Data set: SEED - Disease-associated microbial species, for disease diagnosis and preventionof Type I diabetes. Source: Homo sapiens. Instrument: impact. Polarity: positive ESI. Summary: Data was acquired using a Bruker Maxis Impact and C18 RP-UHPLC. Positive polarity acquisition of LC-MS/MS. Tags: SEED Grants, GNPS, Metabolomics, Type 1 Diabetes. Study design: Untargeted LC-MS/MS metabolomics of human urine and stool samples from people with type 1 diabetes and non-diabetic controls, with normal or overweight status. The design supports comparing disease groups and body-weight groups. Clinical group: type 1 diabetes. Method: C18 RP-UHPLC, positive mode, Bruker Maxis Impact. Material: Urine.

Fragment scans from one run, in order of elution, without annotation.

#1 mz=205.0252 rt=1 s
84.9592 999
98.9863 598
102.9705 264
116.9980 317
120.9810 56
135.0084 290
138.9637 78
144.9922 311
153.0187 156
156.9766 102
158.9895 50
163.0036 327
174.9864 239
181.0143 116
184.9712 74

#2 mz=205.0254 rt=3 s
84.9591 999
98.9862 430
102.9704 151
116.9969 260
120.9806 56
135.0075 213
138.9645 41
144.9933 317
153.0190 102
154.9823 30
156.9748 68
163.0031 193
174.9868 162
181.0146 107
184.9705 104

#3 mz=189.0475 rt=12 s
83.0090 102
84.9583 57
85.0236 75
101.0194 602
103.0174 63
111.0148 123
119.0299 890
120.0309 74
121.0281 73
129.0154 182
137.0406 999
138.0423 56
139.0390 137
147.0257 449
148.0255 76
162.9759 90
163.9756 56
165.0359 250

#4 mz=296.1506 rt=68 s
75.0256 23
85.0280 334
97.0240 22
107.0491 181
136.0628 999
137.0626 71
144.1042 83
163.0747 27
237.0741 29
258.9641 117
276.9754 27
296.1503 87

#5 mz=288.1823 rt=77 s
85.0658 170
95.0490 102
105.0344 999
127.0379 72
144.1016 99
162.0225 103
174.0218 140
180.0365 116
180.0651 141
192.0330 390
198.0457 62
199.0301 68
210.0450 685
224.0506 145
228.0551 595
236.0237 150
254.0326 150
288.1829 183

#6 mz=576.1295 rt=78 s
105.0333 140
180.0668 96
192.0336 149
210.0447 258
218.0134 114
228.0559 248
236.0243 375
254.0350 999
255.0381 97
272.0454 315
327.1036 225
345.1135 238
371.0927 117
383.0845 73
397.0722 381
398.0769 87
415.0824 919
416.0862 201

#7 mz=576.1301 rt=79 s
105.0334 154
180.0665 80
192.0340 164
210.0450 286
218.0141 136
228.0551 264
236.0240 382
254.0347 999
255.0381 105
272.0453 337
327.1029 205
345.1136 238
371.0926 112
383.0831 67
397.0720 365
398.0755 80
415.0824 879
416.0853 202

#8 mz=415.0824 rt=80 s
136.0622 614
162.0420 416
174.0246 94
192.0352 243
202.0496 216
210.0450 277
218.0110 93
228.0554 260
235.0604 109
236.0251 204
237.0741 999
238.0755 85
238.1052 111
239.0910 260
254.0360 381
272.0467 116
281.1010 162
415.0818 97

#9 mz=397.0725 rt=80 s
105.0339 161
144.0818 94
174.0245 238
180.0320 35
192.0348 650
193.0375 41
210.0452 999
211.0485 96
218.0142 134
228.0551 883
229.0595 82
236.0247 329
254.0347 746
255.0372 99
272.0450 208
296.0568 48
327.1032 60
345.1122 35

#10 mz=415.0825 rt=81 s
105.0347 147
118.0657 106
136.0629 673
162.0420 373
174.0232 129
192.0346 241
202.0469 195
208.0061 100
210.0453 389
228.0552 437
235.0592 114
236.0259 190
237.0755 999
238.0825 144
239.0919 338
254.0352 365
272.0455 116
281.1013 161

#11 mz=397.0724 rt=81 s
105.0328 128
144.0814 76
174.0239 221
192.0340 577
193.0392 58
210.0450 999
211.0487 92
218.0146 153
228.0556 905
229.0576 70
236.0236 247
237.0258 40
254.0350 739
255.0399 72
272.0465 217
296.0581 42
327.1010 52
345.1149 59

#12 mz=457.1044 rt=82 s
105.0325 62
174.0234 107
192.0341 317
210.0451 524
211.0466 42
218.0148 132
228.0556 485
236.0237 390
254.0352 999
255.0385 112
272.0457 306
281.0981 54
296.0574 67
327.1025 157
345.1146 124
397.0707 76
415.0821 235
416.0842 65

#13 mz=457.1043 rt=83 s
105.0331 59
174.0238 137
192.0344 322
210.0448 473
218.0134 141
228.0560 507
236.0239 355
237.0269 67
254.0344 999
255.0394 105
272.0458 310
280.0259 73
296.0587 68
327.1025 135
345.1124 125
371.0935 67
397.0720 108
415.0816 289

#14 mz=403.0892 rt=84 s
105.0337 141
149.0621 62
196.0268 35
198.0516 27
202.0510 36
222.1011 36
223.0942 47
224.0308 999
224.0871 30
225.0334 103
225.0782 29
225.1119 36
227.0939 22
227.1346 38
232.0488 25
295.1040 29
300.0794 25
339.0918 23

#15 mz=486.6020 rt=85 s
85.0262 62
105.0334 999
127.0403 94
141.0188 233
145.0498 105
159.0287 62
180.0659 254
264.0197 53
308.1223 80
309.1334 84
309.1704 82
367.0113 89
383.0787 56
427.0535 59
453.0292 400
454.0329 101
471.0410 504
472.0420 88

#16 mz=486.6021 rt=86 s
85.0286 68
105.0336 999
106.0362 71
127.0378 46
141.0181 246
145.0488 79
159.0291 50
180.0663 226
254.0352 59
308.1205 74
309.1285 49
309.9927 51
367.0142 110
383.0825 49
453.0313 409
454.0283 81
471.0399 455
472.0458 71

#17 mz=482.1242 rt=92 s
105.0330 207
130.0510 87
144.0829 74
192.0336 92
206.0515 73
210.0443 129
254.0349 147
259.0761 571
260.0589 109
276.0180 77
277.0861 999
278.0859 152
295.1007 239
303.0652 79
310.0568 68
312.0706 68
339.0903 144
383.0838 218

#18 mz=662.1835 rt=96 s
206.0496 21
259.0767 427
260.0758 56
277.0872 999
278.0898 149
287.1016 22
295.0990 70
303.0677 33
309.0838 27
312.0717 26
321.0769 73
339.0872 94
438.1344 180
439.1394 41
482.1251 540
483.1272 125
484.1297 24
500.1349 51

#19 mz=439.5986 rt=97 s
105.0340 368
174.0250 128
192.0341 473
210.0444 664
218.0132 118
228.0565 648
236.0260 361
254.0341 999
265.1157 310
272.0452 324
295.1031 414
327.1018 179
329.1372 167
339.0927 236
345.1144 174
383.0819 211
397.0694 127
415.0808 254

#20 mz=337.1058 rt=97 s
105.0351 123
174.0239 222
180.0337 101
192.0347 638
210.0453 999
218.0119 171
228.0546 903
236.0251 433
237.0265 98
245.0313 137
253.0504 87
254.0341 977
255.0356 140
268.0728 90
272.0459 297
296.0523 176
335.0729 133
337.1031 151

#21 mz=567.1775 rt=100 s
206.0509 62
259.0751 402
260.0728 59
265.1193 96
277.0872 999
278.0886 141
287.0997 117
295.0950 59
303.0733 131
304.1284 83
312.0732 108
321.0778 104
344.1297 122
479.2005 72
504.1057 98
505.1145 50
523.1862 63
567.1778 148

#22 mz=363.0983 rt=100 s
91.0518 122
97.9912 210
105.0335 287
116.0026 227
134.0135 151
142.0167 144
171.0761 116
178.0389 115
202.0471 141
206.0512 177
210.0447 135
218.0467 131
221.0440 160
224.0604 136
236.0602 276
259.0760 508
260.0613 234
277.0876 999

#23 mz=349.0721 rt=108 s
97.9910 399
116.0010 332
134.0129 283
152.0231 172
188.0364 146
206.0500 386
209.0479 156
218.0506 227
224.0584 286
236.0593 620
242.0758 171
259.0768 794
260.0611 326
261.1093 143
277.0876 999
278.0744 230
287.1006 596
296.0806 127

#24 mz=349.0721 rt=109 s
97.9918 381
116.0008 214
134.0129 295
152.0225 111
188.0398 147
206.0496 382
209.0497 127
218.0510 435
224.0594 237
236.0606 632
237.0682 95
259.0774 643
260.0613 250
277.0869 999
278.0729 151
279.1184 159
287.1009 301
293.0836 94

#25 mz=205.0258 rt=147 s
84.9592 999
98.9863 402
102.9708 258
103.0538 55
116.9972 355
135.0079 300
144.9919 190
146.0623 56
153.0210 59
163.0050 369
174.9861 180
181.0130 82
184.9690 116

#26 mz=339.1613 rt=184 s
93.0692 34
103.0409 22
131.0488 22
169.1328 30
233.9674 20
258.9649 114
275.1634 999
276.1658 148
276.9769 23
337.1058 59
339.1571 23

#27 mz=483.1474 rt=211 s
141.0183 70
167.0690 64
203.0698 68
207.1026 61
249.1112 64
285.1006 70
289.1100 64
293.1477 662
294.1517 153
305.1002 496
305.1365 83
306.1037 76
307.1166 999
308.1190 132
309.1123 96
309.1678 103
481.1318 60
483.1457 289

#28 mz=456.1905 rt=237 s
201.0545 22
201.1267 20
245.1185 125
246.1213 21
247.1340 35
263.1290 148
265.1437 27
277.1777 251
278.1770 125
279.1581 999
280.1614 160
281.1648 26

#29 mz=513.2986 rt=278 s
85.0278 77
133.1017 34
141.0196 104
144.1031 56
165.0914 999
166.0941 86
171.1203 53
253.1962 35
293.1445 58
297.1392 33
299.1489 53
299.2010 59
321.2053 94
333.2094 51
335.2209 46
336.2270 37
341.1241 45
513.3041 207

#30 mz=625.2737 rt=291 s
209.0089 25
233.0086 49
251.0217 30
393.9713 26
463.1999 35
475.9962 26
477.9913 42
523.2308 23
540.0068 112
541.2308 40
558.0151 37
565.2399 23
583.2548 128
584.2557 42
622.0292 999
623.0319 237

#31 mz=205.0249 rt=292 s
84.9589 999
98.9867 491
102.9709 184
116.9959 313
120.9811 56
135.0081 321
138.9924 49
144.9920 325
153.0200 92
163.0031 204
181.0136 70

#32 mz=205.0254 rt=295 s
84.9593 999
98.9864 425
102.9705 304
116.9974 351
120.9824 51
135.0080 277
144.9933 304
153.0186 124
163.0024 276
181.0145 95

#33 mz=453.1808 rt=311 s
144.9808 65
156.9854 54
259.1352 204
277.1117 54
277.1490 999
278.1478 105
295.1608 199
365.1666 185
366.1690 60

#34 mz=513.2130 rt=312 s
149.1330 32
162.9904 31
259.1378 197
260.1369 31
277.1489 999
278.1523 107
283.2430 78
295.1605 351
296.1651 83
301.2541 49
337.1767 41
365.1636 260
366.1716 39
367.1680 35
377.1651 44
393.1558 90
453.1814 375
454.1812 81

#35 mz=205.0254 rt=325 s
84.9588 999
98.9861 389
101.9831 49
102.9708 221
116.9964 300
120.9767 63
135.0079 230
144.9926 288
153.0182 147
163.0040 373
181.0138 102

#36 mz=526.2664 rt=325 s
141.0186 206
159.0300 83
191.1071 257
192.1100 55
205.1232 249
206.1279 42
217.1246 96
231.1367 34
245.1553 207
246.1595 40
250.9373 32
285.1860 53
287.2017 999
288.2037 146
355.1894 65
380.8961 41
463.2328 256
464.2376 88

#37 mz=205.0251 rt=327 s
84.9594 999
98.9869 488
102.9706 183
116.9965 292
120.9792 58
135.0082 236
144.9925 291
153.0190 70
163.0029 360
181.0134 72
183.0342 44

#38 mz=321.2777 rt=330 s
127.0730 68
139.0720 72
209.1522 999
210.1559 106
216.9522 49
234.9611 136

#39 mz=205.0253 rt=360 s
84.9589 999
98.9858 471
102.9702 168
105.0455 60
116.9965 372
120.9805 72
135.0085 202
144.9927 205
153.0192 120
163.0025 196
181.0156 89

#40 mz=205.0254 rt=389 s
84.9592 999
98.9864 502
102.9709 250
116.9969 296
120.9815 50
135.0101 150
144.9930 348
153.0204 207
163.0020 214
181.0148 110

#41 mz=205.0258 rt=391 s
84.9594 999
98.9867 552
102.9710 218
116.9974 320
120.9776 52
135.0086 343
144.9919 201
153.0208 56
163.0037 235
181.0153 97

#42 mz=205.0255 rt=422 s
81.9594 51
84.9598 999
98.9862 345
102.9697 256
116.9968 275
120.9810 69
135.0066 228
138.9909 55
144.9933 220
153.0188 164
163.0001 188
181.0149 120

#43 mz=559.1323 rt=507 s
220.9340 72
240.9197 118
288.9218 58
300.8896 64
308.9085 59
380.8302 55
559.1346 999

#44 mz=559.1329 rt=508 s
240.9195 35
308.9077 43
340.8785 30
357.0652 35
559.1327 999

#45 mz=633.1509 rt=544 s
158.9655 152
226.9526 210
322.8692 68
337.1063 887
338.1089 191
633.1506 999

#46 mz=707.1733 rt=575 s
226.9497 73
240.9185 51
390.8521 80
458.8421 86
498.8333 52
540.7940 49
644.0108 336
707.1668 999

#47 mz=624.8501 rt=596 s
158.9649 82
216.9240 102
218.9211 28
226.9512 195
352.8964 39
353.9610 25
380.8324 24
393.9693 47
411.9849 22
415.9781 21
477.9898 29
540.0080 85
558.0158 46
621.4156 35
621.8909 22
622.0297 999
622.4255 24
623.0348 167

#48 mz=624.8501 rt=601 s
90.9753 37
158.9643 58
216.9225 210
218.9195 56
226.9526 228
284.9972 27
352.8962 25
415.9764 22
475.9939 22
477.9858 32
540.0070 106
558.0091 33
621.4160 47
621.8539 26
621.9018 29
622.0283 999
622.4261 38
623.0333 170

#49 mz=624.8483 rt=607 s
149.0195 56
158.9650 149
216.9230 177
218.9211 65
226.9529 237
380.8250 22
393.9717 25
413.9811 38
415.9729 35
475.9950 34
477.9904 41
540.0077 125
558.0188 60
621.4193 46
621.9099 32
622.0276 999
622.4086 23
623.0338 139

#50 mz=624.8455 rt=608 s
90.9765 42
135.0049 36
149.0188 60
158.9644 137
216.9214 217
218.9182 48
226.9526 365
393.9689 38
455.9871 29
475.9920 32
477.9876 48
540.0064 104
557.9774 33
558.0189 55
621.4135 59
622.0306 999
622.4221 43
623.0322 170

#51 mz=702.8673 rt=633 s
90.9755 82
129.9884 59
149.0156 38
158.9667 202
226.9529 999
227.9566 47
265.9659 43
294.9475 51
295.9791 47
362.9261 112
430.9163 41
644.0125 101

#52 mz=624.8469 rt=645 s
90.9767 196
120.9872 57
149.0182 126
158.9646 406
216.9226 579
218.9190 164
226.9525 741
265.9628 65
284.9945 62
352.8925 104
362.9259 46
420.8631 37
475.9888 43
539.9990 77
621.4158 69
622.0266 999
622.3231 35
623.0280 163

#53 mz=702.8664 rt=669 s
90.9766 70
120.9886 22
129.9880 30
158.9641 243
226.9521 999
227.9524 29
294.9383 68
362.9276 113
363.9257 22
430.9169 44
644.0140 73

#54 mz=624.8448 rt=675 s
80.9479 41
90.9769 198
120.9864 68
129.9894 65
149.0204 56
158.9652 396
216.9232 498
218.9213 159
226.9525 999
265.9643 73
284.9940 150
352.8996 70
420.8881 55
540.0043 106
558.0131 56
621.4228 40
622.0273 970
623.0280 175

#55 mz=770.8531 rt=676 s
90.9767 41
120.9873 20
158.9644 180
216.9274 32
224.0280 21
226.9521 999
227.9563 42
256.9636 31
265.9653 31
284.9979 27
294.9397 93
362.9278 222
363.9357 24
430.9146 111
498.9076 25

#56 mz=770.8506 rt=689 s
158.9655 146
226.9523 999
227.9568 37
256.9647 29
265.9622 29
294.9441 58
362.9274 258
430.9159 142
498.9033 21

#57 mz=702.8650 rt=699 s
90.9772 62
120.9861 22
158.9647 283
216.9260 25
226.9523 999
227.9553 27
256.9627 20
265.9662 22
294.9419 77
362.9272 135
430.9153 50
644.0162 23

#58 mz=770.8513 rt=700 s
90.9774 67
120.9874 25
158.9652 182
226.9527 999
227.9545 43
228.9563 24
256.9670 35
265.9632 31
294.9394 74
362.9256 260
430.9156 117
498.9023 34

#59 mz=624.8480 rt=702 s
90.9766 134
120.9899 89
129.9864 64
149.0210 166
158.9648 298
216.9238 443
217.0097 80
218.9203 185
226.9523 999
256.9630 49
265.9622 68
284.9954 185
298.9175 55
477.9885 51
540.0106 99
558.0161 64
622.0284 884
623.0282 136

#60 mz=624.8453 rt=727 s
90.9763 72
129.9913 24
158.9642 146
216.9231 129
218.9210 44
226.9534 340
265.9609 25
284.9952 26
352.8980 32
362.9288 38
393.9755 39
475.9885 34
477.9914 63
540.0082 100
558.0139 31
621.4032 28
622.0287 999
623.0346 150

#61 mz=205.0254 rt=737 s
81.9593 31
84.9598 999
98.9864 440
101.9871 22
102.9692 223
116.9969 342
120.9804 74
132.9674 22
135.0080 148
136.9842 24
144.9922 282
153.0188 137
163.0032 363
181.0139 112

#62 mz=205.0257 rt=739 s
81.9602 21
84.9592 999
98.9866 487
101.9852 23
102.9699 173
116.9976 279
120.9822 84
132.9696 21
135.0075 208
138.9906 22
144.9925 204
153.0208 78
163.0034 163
181.0133 88
